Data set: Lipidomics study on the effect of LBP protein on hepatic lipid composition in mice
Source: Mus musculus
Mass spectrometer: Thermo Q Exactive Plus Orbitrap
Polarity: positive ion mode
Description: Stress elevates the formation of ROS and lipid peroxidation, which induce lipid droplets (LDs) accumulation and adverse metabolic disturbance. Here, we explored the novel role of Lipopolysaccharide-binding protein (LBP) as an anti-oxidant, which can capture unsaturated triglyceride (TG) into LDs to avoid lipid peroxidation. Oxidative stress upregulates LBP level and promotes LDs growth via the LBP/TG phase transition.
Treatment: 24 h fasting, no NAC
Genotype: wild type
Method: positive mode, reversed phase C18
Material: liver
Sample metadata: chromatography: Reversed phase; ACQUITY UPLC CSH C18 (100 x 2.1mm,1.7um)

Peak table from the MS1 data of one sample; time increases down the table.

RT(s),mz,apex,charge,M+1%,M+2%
985,627.5347,2.3e6,-,-,-
986,1034.9094,1.0e7,-,-,-
986,955.7727,8.1e6,1,66,-
986,237.7002,8.0e6,-,-,-
986,1020.8951,6.9e6,1,85,-
986,237.9511,5.5e6,-,-,-
986,925.7143,2.9e6,-,-,-
986,651.5350,2.7e6,-,-,-
986,991.8445,2.4e6,-,-,-
987,1001.8348,5.8e6,-,-,-
987,221.6929,3.8e6,-,-,-
987,589.5175,3.2e6,-,-,-
987,237.7076,3.0e6,-,-,-
987,891.7393,2.7e6,1,79,-
987,221.9439,2.3e6,-,-,-
987,894.7546,1.8e6,-,-,-
988,231.4471,7.8e6,-,-,-
988,231.2036,6.8e6,-,-,-
988,625.5188,5.7e6,1,57,-
988,907.7724,4.9e6,1,62,-
988,231.4544,4.7e6,-,-,-
988,663.4528,1.9e6,-,-,-
989,981.8641,5.5e6,-,-,-
989,919.7131,2.5e6,-,-,-
989,210.1332,1.4e6,-,-,-
990,962.8149,1.1e7,1,69,-
990,1002.8434,6.7e6,1,52,-
990,965.8269,5.5e6,1,67,-
990,945.7274,2.2e6,-,-,-
990,1469.0155,1.8e6,-,-,-
990,1471.0281,1.7e6,-,-,-
991,906.8422,7.8e6,-,-,-
991,879.8154,5.3e6,-,-,-
992,918.8469,1.1e7,1,62,-
992,854.7262,3.9e6,-,-,-
993,212.1887,1.0e7,-,-,-
993,301.2228,7.6e6,-,-,-
993,212.4397,5.7e6,-,-,-
993,1679.5013,5.0e6,1,119,-
993,212.4457,3.9e6,-,-,-
